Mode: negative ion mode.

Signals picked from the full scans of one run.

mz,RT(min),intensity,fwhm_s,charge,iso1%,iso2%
401.801,6.26,1.9e1,8,-,-,-
509.593,6.26,1.2e1,9,-,-,-
430.785,6.26,1.2e1,6,-,-,-
450.737,6.26,1.0e1,9,-,-,-
429.782,6.28,2.4e1,23,-,-,-
416.747,6.28,1.6e1,5,-,-,-
202.888,6.29,2.4e1,16,-,-,-
102.933,6.29,2.3e1,16,-,-,-
218.821,6.29,1.8e1,9,-,-,-
246.845,6.31,3.0e1,11,-,-,-
527.686,6.31,2.6e1,26,-,-,-
533.696,6.31,2.1e1,5,-,-,-
260.814,6.33,2.0e1,8,-,-,-
247.930,6.33,1.7e1,16,-,-,-
104.926,6.33,1.2e1,11,-,-,-
553.102,6.33,1.2e1,7,-,-,-
180.938,6.33,1.2e1,8,-,-,-
144.890,6.34,3.5e1,15,-,-,-
296.786,6.34,2.2e1,9,-,-,-
238.861,6.34,1.9e1,29,-,-,-
148.893,6.34,1.9e1,13,-,-,-
665.530,6.34,1.3e1,8,-,-,-
160.932,6.34,7.3e0,6,-,-,-
610.585,6.36,1.1e1,5,-,-,-
310.769,6.38,3.3e1,12,-,-,-
248.930,6.38,3.0e1,24,-,-,-
166.887,6.38,2.3e1,8,-,-,-
566.691,6.38,1.4e1,11,-,-,-
418.770,6.39,3.0e1,7,-,-,-
340.840,6.39,2.6e1,5,-,-,-
360.710,6.39,2.4e1,11,-,-,-
342.842,6.39,2.3e1,11,-,-,-
359.712,6.39,1.4e1,6,-,-,-
202.885,6.41,3.6e1,41,-,-,-
143.895,6.41,3.1e1,16,-,-,-
102.929,6.41,2.7e1,10,-,-,-
309.779,6.41,2.4e1,16,-,-,-
259.819,6.41,2.1e1,16,-,-,-
320.741,6.43,2.3e1,11,-,-,-
296.782,6.43,2.2e1,8,-,-,-
392.785,6.43,1.4e1,12,-,-,-
174.854,6.43,1.1e1,24,-,-,-
681.582,6.43,6.5e0,6,-,-,-
243.852,6.45,1.6e1,22,-,-,-
214.825,6.45,1.2e1,10,-,-,-
572.668,6.45,9.1e0,6,-,-,-
142.892,6.46,2.1e1,8,-,-,-
123.965,6.46,1.3e1,7,-,-,-
176.893,6.46,8.3e0,7,-,-,-
361.710,6.48,2.5e1,8,-,-,-
446.669,6.48,2.5e1,9,-,-,-
257.814,6.48,1.3e1,11,-,-,-
219.814,6.50,1.7e1,5,-,-,-
488.649,6.50,1.0e1,8,-,-,-
218.820,6.51,2.0e1,6,-,-,-
647.578,6.51,1.6e1,7,-,-,-
298.783,6.53,3.5e1,13,-,-,-
484.703,6.53,2.2e1,14,-,-,-
220.820,6.55,3.0e1,28,-,-,-
242.851,6.55,3.0e1,16,-,-,-
250.935,6.55,2.6e1,10,-,-,-
317.753,6.55,9.5e0,9,-,-,-
542.703,6.56,1.7e1,10,-,-,-
100.928,6.56,1.5e1,14,-,-,-
245.852,6.56,1.4e1,8,-,-,-
184.885,6.58,1.8e1,14,-,-,-
456.648,6.58,1.1e1,11,-,-,-
358.715,6.60,2.1e1,14,-,-,-
531.703,6.60,1.7e1,10,-,-,-
430.784,6.60,1.5e1,12,-,-,-
366.713,6.62,2.2e1,8,-,-,-
447.665,6.62,1.9e1,7,-,-,-
357.707,6.62,1.6e1,15,-,-,-
254.836,6.62,1.5e1,7,-,-,-
638.597,6.62,1.5e1,6,-,-,-
144.891,6.63,3.6e1,10,-,-,-
318.742,6.63,2.0e1,13,-,-,-
216.819,6.63,1.8e1,27,-,-,-
628.628,6.63,1.6e1,10,-,-,-
566.681,6.63,1.1e1,7,-,-,-
303.770,6.65,3.1e1,6,-,-,-
368.707,6.65,2.0e1,10,-,-,-
245.803,6.65,1.2e1,6,-,-,-
450.662,6.67,1.8e1,6,-,-,-
312.779,6.67,1.6e1,8,-,-,-
404.703,6.67,1.2e1,5,-,-,-
244.848,6.68,2.7e1,6,-,-,-
148.895,6.70,2.7e1,40,-,-,-
142.890,6.70,2.6e1,8,-,-,-
529.687,6.70,2.1e1,16,-,-,-
262.811,6.70,1.7e1,11,-,-,-
163.883,6.72,2.3e1,26,-,-,-
564.692,6.72,1.4e1,19,-,-,-
306.858,6.72,1.2e1,14,-,-,-
506.606,6.72,1.0e1,8,-,-,-
445.666,6.73,2.6e1,8,-,-,-
309.768,6.73,2.2e1,15,-,-,-
163.887,6.73,1.6e1,12,-,-,-
396.812,6.73,1.2e1,6,-,-,-
453.675,6.73,1.2e1,8,-,-,-
